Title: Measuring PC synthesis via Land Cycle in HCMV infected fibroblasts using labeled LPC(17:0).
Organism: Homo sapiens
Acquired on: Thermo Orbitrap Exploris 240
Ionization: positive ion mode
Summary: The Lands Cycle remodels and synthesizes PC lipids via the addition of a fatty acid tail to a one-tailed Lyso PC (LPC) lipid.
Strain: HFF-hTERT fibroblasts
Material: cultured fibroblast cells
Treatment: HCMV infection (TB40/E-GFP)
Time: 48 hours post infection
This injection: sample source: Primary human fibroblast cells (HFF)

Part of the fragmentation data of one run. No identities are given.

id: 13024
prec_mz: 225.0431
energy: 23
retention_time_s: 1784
mass_to_charge: [225.043, 121.132, 110.081, 98.064, 58.040]
h: [9999, 1854, 1980, 1916, 2335]

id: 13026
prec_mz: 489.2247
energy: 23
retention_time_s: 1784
mass_to_charge: [489.225, 172.208, 163.163, 88.961]
h: [9999, 415, 425, 428]

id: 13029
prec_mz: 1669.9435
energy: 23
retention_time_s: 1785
mass_to_charge: [987.486, 822.969, 564.083, 489.564, 478.294, 433.585, 373.911, 228.976, 228.961, 195.830]
h: [3679, 3916, 3176, 3325, 3276, 3220, 2849, 5131, 9999, 3154]

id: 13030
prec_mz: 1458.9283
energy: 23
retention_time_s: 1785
mass_to_charge: [773.167, 540.615, 519.341, 396.929, 278.158, 164.168]
h: [9999, 9667, 9330, 9008, 9652, 8739]

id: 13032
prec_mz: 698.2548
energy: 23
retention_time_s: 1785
mass_to_charge: [374.902, 358.842, 295.104, 228.962]
h: [6303, 5966, 9999, 7050]

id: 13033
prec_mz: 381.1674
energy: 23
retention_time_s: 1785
mass_to_charge: [381.167, 372.074, 358.429, 285.743, 228.968, 142.153, 88.978, 88.896, 83.925]
h: [9999, 593, 652, 525, 647, 508, 848, 586, 596]

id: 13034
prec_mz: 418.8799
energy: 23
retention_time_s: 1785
mass_to_charge: [264.928, 154.046, 138.103, 109.131]
h: [9999, 9154, 8686, 8983]

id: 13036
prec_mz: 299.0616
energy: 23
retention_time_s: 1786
mass_to_charge: [283.340, 225.128, 202.089, 202.066, 195.830, 99.989]
h: [5414, 7153, 9999, 9817, 4867, 4660]

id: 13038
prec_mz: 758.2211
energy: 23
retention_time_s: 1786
mass_to_charge: [672.280, 647.226, 503.107, 429.088, 415.036, 359.028, 355.069, 341.018, 299.062, 295.102, 281.051, 239.095, 228.972, 228.960, 225.043, 221.085, 199.205, 184.824, 149.045, 140.829]
h: [529, 516, 6962, 5805, 4821, 3503, 4604, 732, 9999, 847, 3510, 1546, 584, 672, 753, 2096, 533, 508, 1606, 537]

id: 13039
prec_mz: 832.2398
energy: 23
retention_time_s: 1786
mass_to_charge: [503.106, 429.088, 415.035, 355.069, 299.062, 282.281, 281.051, 244.289, 239.094, 221.085, 202.090]
h: [1056, 1716, 1559, 9999, 3088, 786, 1399, 845, 1338, 1217, 1374]

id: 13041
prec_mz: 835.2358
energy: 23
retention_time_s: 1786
mass_to_charge: [357.067, 356.070, 355.070, 286.980, 228.969, 198.022, 187.839, 162.971, 119.849, 107.009]
h: [8207, 6713, 7475, 5185, 9999, 5390, 5502, 5449, 4504, 4780]

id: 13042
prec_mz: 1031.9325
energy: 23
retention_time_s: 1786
mass_to_charge: [891.684, 654.370, 637.356, 479.552, 376.976, 323.166, 202.089]
h: [7934, 5912, 5317, 6547, 5893, 6884, 9999]

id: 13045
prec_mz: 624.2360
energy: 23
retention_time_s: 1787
mass_to_charge: [145.118, 81.894]
h: [9999, 8852]

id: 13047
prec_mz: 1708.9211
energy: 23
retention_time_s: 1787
mass_to_charge: [976.369, 848.085, 705.379, 449.609, 165.388]
h: [9999, 8368, 8373, 9350, 8075]

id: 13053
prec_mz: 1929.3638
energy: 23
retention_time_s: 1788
mass_to_charge: [1485.242, 1397.726, 271.958, 255.290, 228.962, 202.089]
h: [2226, 2231, 2001, 2180, 9999, 3464]

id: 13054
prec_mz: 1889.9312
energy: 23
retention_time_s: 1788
mass_to_charge: [1226.402, 828.092, 715.852, 694.146, 635.868, 396.881, 332.352, 285.002, 179.170, 170.751, 165.917, 165.421]
h: [9794, 9193, 8559, 9027, 9999, 8783, 7973, 8334, 7231, 8515, 8134, 9491]

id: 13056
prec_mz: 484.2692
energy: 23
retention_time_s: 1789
mass_to_charge: [484.274, 398.659, 241.860, 228.969, 202.089, 177.136, 112.067, 55.908, 55.067]
h: [9999, 4489, 4004, 5556, 6674, 4243, 3537, 3774, 4187]

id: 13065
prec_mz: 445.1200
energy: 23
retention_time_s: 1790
mass_to_charge: [434.168, 311.016, 267.999, 228.963, 224.843, 202.940, 202.089, 179.200, 175.222, 123.080, 77.093, 62.041]
h: [6484, 6581, 6132, 6059, 6157, 6176, 9999, 5405, 6664, 5917, 5859, 5419]

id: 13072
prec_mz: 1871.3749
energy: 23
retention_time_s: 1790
mass_to_charge: [1035.952, 748.810, 651.719, 521.617, 340.706, 239.419, 156.069]
h: [9052, 9306, 8988, 9237, 8573, 8402, 9999]

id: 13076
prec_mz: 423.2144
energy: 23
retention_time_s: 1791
mass_to_charge: [423.214, 328.108, 194.188, 134.976, 85.079, 52.032]
h: [9999, 569, 567, 493, 552, 465]

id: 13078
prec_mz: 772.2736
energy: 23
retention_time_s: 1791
mass_to_charge: [649.404, 646.403, 572.797, 198.975, 125.925, 93.922]
h: [9291, 9999, 9564, 9013, 8500, 8832]

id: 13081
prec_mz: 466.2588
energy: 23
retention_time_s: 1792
mass_to_charge: [202.089, 142.140, 138.921, 88.981, 87.865]
h: [9999, 6557, 5263, 5483, 5346]

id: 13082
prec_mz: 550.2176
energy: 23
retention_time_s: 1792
mass_to_charge: [517.754, 317.266, 202.089, 138.944, 83.011, 74.024]
h: [6196, 6410, 9999, 6913, 6142, 6005]

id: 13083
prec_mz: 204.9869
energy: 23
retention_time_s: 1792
mass_to_charge: [204.987, 166.066, 158.122, 130.874, 88.978, 59.045, 46.949]
h: [9999, 1320, 1263, 1502, 1456, 1282, 1370]

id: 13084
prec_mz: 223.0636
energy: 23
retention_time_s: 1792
mass_to_charge: [223.063, 202.089, 105.918, 104.106, 52.949]
h: [9999, 3691, 2590, 1857, 2004]

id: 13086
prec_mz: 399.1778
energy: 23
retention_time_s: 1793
mass_to_charge: [399.178, 185.957, 126.010, 87.868, 71.905]
h: [9999, 210, 199, 215, 211]

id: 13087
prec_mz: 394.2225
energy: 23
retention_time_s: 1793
mass_to_charge: [243.250, 231.244, 228.966, 101.883, 96.086, 94.973]
h: [5263, 5253, 9999, 5102, 4733, 4736]

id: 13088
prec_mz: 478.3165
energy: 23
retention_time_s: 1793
mass_to_charge: [339.918, 261.931, 215.132, 166.074, 110.098, 77.967]
h: [8007, 8681, 9999, 7426, 7968, 7826]

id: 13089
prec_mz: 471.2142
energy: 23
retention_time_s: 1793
mass_to_charge: [471.214, 434.670, 228.959, 195.024, 182.909, 117.939, 107.100, 103.085, 95.977, 93.948]
h: [9999, 1726, 3772, 1612, 1777, 1786, 1650, 1617, 1472, 1700]

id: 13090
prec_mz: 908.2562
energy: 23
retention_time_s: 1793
mass_to_charge: [790.785, 714.991, 677.944, 492.741, 448.175, 265.231, 201.240, 192.870, 154.062, 107.967]
h: [7524, 7568, 7289, 8744, 8402, 7504, 8588, 8749, 7123, 9999]

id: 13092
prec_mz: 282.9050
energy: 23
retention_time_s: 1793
mass_to_charge: [260.735, 228.966, 216.083, 211.822, 208.217, 202.089, 160.202, 128.939, 99.115, 79.868, 55.051]
h: [4855, 5165, 4362, 4729, 4892, 9999, 5263, 4863, 5136, 5585, 4211]

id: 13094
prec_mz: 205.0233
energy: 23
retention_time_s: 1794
mass_to_charge: [205.023, 202.089, 120.973, 108.029, 88.978, 80.115]
h: [9999, 1324, 936, 883, 1653, 858]

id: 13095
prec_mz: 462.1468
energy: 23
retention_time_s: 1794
mass_to_charge: [392.664, 358.696, 234.983, 202.089]
h: [7983, 8119, 7919, 9999]

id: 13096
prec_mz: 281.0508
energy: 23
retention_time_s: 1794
mass_to_charge: [281.051, 163.827, 144.866, 72.103]
h: [9999, 3569, 3379, 3486]

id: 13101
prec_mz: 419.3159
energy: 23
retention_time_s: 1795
mass_to_charge: [413.931, 281.889, 254.751, 85.938]
h: [8608, 8300, 9999, 7875]

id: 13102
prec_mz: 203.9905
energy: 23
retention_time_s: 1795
mass_to_charge: [203.991, 92.054]
h: [9999, 1652]

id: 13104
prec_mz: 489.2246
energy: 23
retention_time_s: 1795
mass_to_charge: [489.225, 311.194, 219.227, 216.886]
h: [9999, 457, 501, 461]

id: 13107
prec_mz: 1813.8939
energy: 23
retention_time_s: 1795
mass_to_charge: [1787.481, 1288.115, 1124.027, 1056.827, 909.535, 613.442, 533.349, 390.600, 360.537, 258.735, 202.089, 201.285, 193.070, 188.972, 171.896]
h: [6581, 5795, 6288, 7665, 5693, 7450, 6274, 5932, 5405, 5375, 9999, 5434, 4990, 5190, 5546]

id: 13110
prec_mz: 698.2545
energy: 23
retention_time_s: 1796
mass_to_charge: [530.212, 488.539, 369.121, 239.096, 221.085, 203.082, 202.077, 140.059, 112.085, 98.878, 88.100]
h: [2147, 2170, 2673, 2218, 2490, 2268, 9999, 2018, 1943, 2014, 1918]

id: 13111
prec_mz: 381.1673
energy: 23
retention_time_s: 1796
mass_to_charge: [381.168, 228.968, 203.081, 202.078, 161.176, 88.978, 75.105, 59.924]
h: [9999, 611, 704, 3923, 598, 584, 621, 585]
